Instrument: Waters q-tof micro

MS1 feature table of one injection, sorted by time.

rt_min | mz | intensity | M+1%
6.06 | 778.407 | 4.9e2 | -
6.07 | 770.435 | 7.7e2 | -
6.07 | 685.457 | 8.4e2 | -
6.07 | 195.134 | 5.1e2 | -
6.07 | 167.151 | 4.5e2 | -
6.07 | 755.418 | 5.6e2 | -
6.07 | 584.482 | 4.8e2 | -
6.08 | 723.513 | 6.3e2 | -
6.08 | 756.426 | 5.9e2 | -
6.08 | 217.105 | 5.4e2 | -
6.08 | 736.536 | 4.8e2 | -
6.08 | 631.550 | 9.0e2 | -
6.08 | 704.595 | 6.8e2 | -
6.08 | 167.154 | 7.2e2 | -
6.08 | 689.627 | 4.8e2 | -
6.09 | 679.638 | 4.9e2 | -
6.09 | 125.987 | 1.0e3 | -
6.09 | 718.629 | 7.8e2 | -
6.09 | 279.093 | 7.1e2 | -
6.09 | 240.235 | 6.9e2 | -
6.09 | 339.345 | 6.7e2 | -
6.09 | 220.932 | 4.7e2 | -
6.09 | 707.489 | 1.1e3 | -
6.09 | 327.201 | 4.9e2 | -
6.09 | 768.447 | 4.8e2 | -
6.10 | 678.640 | 1.1e3 | 49
6.10 | 151.097 | 8.0e2 | -
6.10 | 734.607 | 5.5e2 | 39
6.10 | 482.399 | 5.3e2 | -
6.10 | 100.112 | 8.6e2 | -
6.10 | 648.619 | 7.8e2 | -
6.10 | 283.176 | 6.3e2 | -
6.11 | 685.425 | 1.2e3 | -
6.11 | 239.149 | 9.5e2 | -
6.11 | 288.922 | 8.9e2 | -
6.11 | 158.963 | 8.8e2 | -
6.11 | 708.538 | 7.1e2 | -
6.11 | 236.166 | 4.5e2 | -
6.11 | 195.122 | 1.1e3 | -
6.11 | 332.333 | 5.3e2 | -
6.12 | 737.544 | 6.2e2 | -
6.12 | 240.231 | 5.8e2 | -
6.12 | 150.031 | 6.6e2 | -
6.13 | 219.180 | 6.8e2 | -
6.13 | 707.481 | 9.1e2 | -
6.13 | 90.977 | 6.3e2 | -
6.13 | 114.093 | 5.6e2 | -
6.13 | 778.419 | 1.1e3 | -
6.13 | 779.424 | 1.0e3 | -
6.13 | 283.185 | 6.0e2 | -
6.13 | 304.299 | 5.1e2 | -
6.14 | 128.143 | 6.9e2 | -
6.14 | 526.428 | 6.0e2 | -
6.14 | 712.373 | 1.1e3 | -
6.14 | 709.503 | 1.0e3 | -
6.14 | 754.404 | 5.8e2 | -
6.15 | 512.414 | 6.1e2 | -
6.15 | 219.176 | 8.3e2 | -
6.16 | 279.090 | 6.8e2 | -
6.16 | 619.533 | 6.5e2 | -
6.16 | 769.416 | 6.5e2 | 63
6.16 | 736.539 | 5.9e2 | -
6.16 | 135.083 | 6.8e2 | -
6.17 | 579.533 | 7.4e2 | -
6.17 | 635.501 | 1.3e3 | -
6.17 | 779.414 | 7.1e2 | -
6.17 | 179.039 | 5.4e2 | -
6.17 | 421.356 | 5.0e2 | -
6.17 | 226.181 | 4.8e2 | -
6.17 | 708.537 | 1.1e3 | -
6.17 | 619.519 | 9.3e2 | -
6.17 | 482.403 | 5.6e2 | -
6.17 | 556.448 | 4.9e2 | -
6.18 | 767.454 | 1.1e3 | -
6.18 | 685.426 | 1.1e3 | -
6.18 | 468.383 | 5.6e2 | -
6.18 | 343.294 | 4.8e2 | -
6.19 | 125.990 | 6.7e2 | -
6.19 | 711.392 | 1.3e3 | -
6.19 | 579.540 | 4.7e2 | -
6.19 | 393.308 | 6.3e2 | -
6.19 | 181.036 | 5.0e2 | -
6.20 | 707.492 | 9.8e2 | -
6.20 | 167.156 | 8.4e2 | -
6.20 | 570.453 | 7.9e2 | -
6.20 | 556.442 | 5.3e2 | -
6.20 | 302.143 | 5.2e2 | -
6.20 | 661.528 | 6.0e2 | -
6.20 | 526.438 | 4.9e2 | -
6.21 | 139.123 | 6.8e2 | -
6.21 | 840.684 | 5.9e2 | -
6.21 | 512.416 | 5.9e2 | -
6.21 | 773.268 | 1.2e3 | -
6.21 | 179.035 | 6.3e2 | -
6.21 | 283.174 | 5.5e2 | -
6.21 | 526.423 | 4.9e2 | -
6.21 | 144.982 | 7.6e2 | -
6.22 | 103.955 | 6.7e2 | -
6.22 | 133.069 | 5.8e2 | -
6.24 | 167.156 | 6.5e2 | -
